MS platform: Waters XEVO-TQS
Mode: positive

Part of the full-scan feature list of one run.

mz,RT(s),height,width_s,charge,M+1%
356.976,923,4.1e7,23,-,-
356.784,923,3.3e7,23,-,-
392.833,923,1.9e7,29,-,-
359.602,923,1.9e7,63,-,-
182.228,923,1.8e7,28,-,-
358.705,923,1.7e7,20,-,-
367.029,923,1.6e7,16,-,-
415.243,923,1.5e7,12,-,-
357.233,924,4.4e7,24,-,-
357.105,924,4.4e7,24,-,-
357.297,924,4.2e7,24,-,-
357.169,924,4.1e7,25,-,-
357.041,924,4.1e7,25,-,-
357.425,924,3.8e7,25,-,-
356.848,924,3.6e7,26,-,-
356.912,924,3.6e7,27,-,-
357.617,924,2.7e7,19,-,-
357.681,924,1.9e7,10,-,-
357.489,925,3.3e7,22,-,-
357.553,925,3.0e7,26,-,-
174.095,925,2.5e7,133,-,-
173.967,925,2.3e7,135,-,-
353.071,925,1.7e7,15,-,-
357.361,926,3.9e7,26,-,-
339.112,926,1.6e7,19,-,-
277.001,928,1.9e7,115,-,-
163.016,929,1.9e7,14,-,-
367.285,929,1.7e7,76,-,-
676.206,930,2.3e7,134,-,-
630.366,930,2.1e7,130,-,-
213.990,930,1.9e7,35,-,-
423.566,930,1.6e7,6,-,-
173.903,931,2.1e7,99,-,-
257.150,931,2.1e7,108,-,-
229.871,931,2.0e7,141,-,-
82.900,931,1.9e7,15,-,-
256.766,931,1.9e7,39,-,-
83.092,931,1.9e7,18,-,-
99.615,932,2.1e7,66,-,-
163.144,932,1.8e7,14,-,-
214.119,933,2.2e7,138,-,-
230.448,933,2.0e7,44,-,-
214.054,933,2.0e7,77,-,-
240.950,933,1.8e7,18,-,-
367.349,933,1.8e7,24,-,-
182.164,933,1.7e7,11,-,-
182.292,933,1.7e7,7,-,-
370.871,933,1.6e7,16,-,-
267.780,933,1.6e7,10,-,-
442.262,934,2.4e7,160,-,-
457.757,934,2.4e7,114,-,-
371.127,934,2.0e7,55,-,-
339.240,934,1.6e7,7,-,-
630.302,935,2.2e7,131,-,-
371.319,935,2.0e7,56,-,-
370.935,935,1.7e7,21,-,-
268.164,935,1.6e7,18,-,-
99.871,936,3.2e7,144,-,-
133.109,936,2.1e7,118,-,-
370.999,936,2.0e7,48,-,-
367.157,936,1.9e7,70,-,-
371.447,936,1.7e7,14,-,-
240.885,936,1.7e7,15,-,-
353.327,936,1.5e7,11,-,-
680.688,937,2.3e7,158,-,-
371.383,937,2.1e7,35,-,-
630.558,937,2.0e7,134,-,-
214.439,937,1.7e7,23,-,-
366.645,937,1.6e7,5,-,-
676.334,938,1.9e7,38,-,-
676.398,939,1.9e7,17,-,-
94.812,939,1.6e7,12,-,-
133.301,940,1.8e7,9,-,-
228.527,940,1.7e7,18,-,-
422.926,941,2.1e7,169,-,-
133.173,941,1.9e7,58,-,-
257.406,941,1.7e7,36,-,-
366.709,941,1.6e7,15,-,-
676.462,941,1.6e7,12,-,-
335.398,942,2.6e7,35,-,-
335.078,942,2.6e7,56,-,-
333.093,942,2.3e7,45,-,-
334.822,942,2.1e7,39,-,-
83.156,942,1.7e7,12,-,-
415.499,942,1.4e7,6,-,-
335.014,943,2.7e7,49,-,-
335.142,943,2.5e7,51,-,-
335.206,943,2.5e7,45,-,-
334.950,943,2.4e7,42,-,-
335.334,943,2.3e7,35,-,-
364.468,943,2.1e7,30,-,-
148.543,943,2.1e7,65,-,-
371.191,943,2.0e7,50,-,-
277.257,943,1.9e7,37,-,-
267.972,943,1.9e7,8,-,-
680.752,943,1.8e7,36,-,-
173.711,943,1.8e7,56,-,-
367.221,943,1.8e7,51,-,-
366.837,943,1.6e7,9,-,-
366.901,943,1.5e7,10,-,-
335.270,944,2.4e7,48,-,-
256.958,944,2.2e7,130,-,-
173.775,944,2.0e7,113,-,-
276.937,944,1.7e7,52,-,-
276.809,944,1.7e7,15,-,-
630.046,944,1.5e7,8,-,-
96.733,945,1.7e7,20,-,-
214.183,946,2.2e7,138,-,-
676.078,946,2.2e7,136,-,-
214.311,946,2.0e7,135,-,-
332.837,946,1.8e7,30,-,-
133.237,946,1.7e7,9,-,-
95.260,946,1.6e7,18,-,-
367.349,946,1.5e7,6,-,-
333.285,947,2.1e7,48,-,-
371.063,947,1.9e7,23,-,-
214.439,947,1.7e7,17,-,-
748.102,947,1.5e7,21,-,-
334.886,948,2.4e7,46,-,-
100.384,948,2.4e7,117,-,-
241.334,948,1.5e7,7,-,-
99.807,949,3.1e7,147,-,-
332.901,949,2.2e7,44,-,-
334.758,949,1.9e7,21,-,-
458.973,949,1.9e7,58,-,-
332.773,949,1.7e7,11,-,-
676.526,949,1.5e7,9,-,-
333.221,950,2.3e7,58,-,-
355.248,950,1.7e7,8,-,-
327.586,951,3.1e7,87,-,-
333.157,951,2.3e7,56,-,-
257.278,951,2.1e7,101,-,-
466.913,951,1.9e7,18,-,-
133.045,951,1.8e7,99,-,-
445.272,951,1.7e7,10,-,-
277.385,951,1.6e7,31,-,-
257.406,951,1.6e7,20,-,-
332.965,952,2.3e7,52,-,-
257.342,952,2.0e7,95,-,-
256.766,952,2.0e7,10,-,-
367.029,952,1.9e7,28,-,-
327.715,952,1.9e7,8,-,-
367.093,952,1.8e7,67,-,-
184.725,953,1.7e7,18,-,-
355.120,953,1.7e7,14,-,-
357.041,953,1.6e7,13,-,-
213.926,954,1.7e7,51,-,-
174.415,954,1.7e7,17,-,-
95.132,954,1.6e7,7,-,-
277.449,954,1.5e7,8,-,-
371.447,954,1.5e7,15,-,-
423.118,955,2.4e7,171,-,-
680.816,955,1.6e7,11,-,-
82.836,956,1.5e7,13,-,-
423.310,957,2.3e7,161,-,-
230.448,957,1.6e7,17,-,-
82.900,957,1.6e7,7,-,-
132.725,957,1.5e7,13,-,-
423.182,958,2.3e7,160,-,-
326.690,958,2.3e7,110,-,-
149.376,958,1.7e7,13,-,-
341.609,959,2.4e7,19,-,-
327.650,959,2.2e7,30,-,-
676.334,959,1.8e7,48,-,-
341.161,960,4.4e7,24,-,-
341.225,960,4.3e7,22,-,-
341.097,960,4.3e7,24,-,-
340.969,960,4.2e7,26,-,-
341.417,960,4.0e7,23,-,-
341.353,960,3.9e7,24,-,-
341.289,960,3.8e7,26,-,-
340.905,960,3.5e7,24,-,-
341.481,960,3.4e7,24,-,-
341.545,960,3.3e7,26,-,-
340.777,960,2.8e7,26,-,-
423.374,960,2.3e7,145,-,-
333.349,960,2.1e7,52,-,-
423.566,960,2.1e7,49,-,-
458.909,960,1.8e7,18,-,-
340.841,961,3.3e7,29,-,-
341.673,961,2.1e7,17,-,-
340.713,961,2.0e7,19,-,-
423.502,961,1.9e7,92,-,-
83.156,961,1.5e7,15,-,-
341.033,962,3.6e7,29,-,-
422.862,962,2.1e7,123,-,-
214.503,962,1.6e7,21,-,-
333.029,963,2.3e7,53,-,-
333.413,963,2.3e7,35,-,-
459.037,963,1.9e7,64,-,-
333.477,963,1.7e7,27,-,-
256.702,963,1.6e7,7,-,-
458.845,963,1.6e7,10,-,-
423.438,964,2.1e7,132,-,-
256.766,964,1.6e7,5,-,-
630.046,965,1.7e7,17,-,-
85.077,965,1.6e7,14,-,-
422.990,966,2.2e7,163,-,-
409.224,966,1.9e7,26,-,-
241.078,966,1.6e7,23,-,-
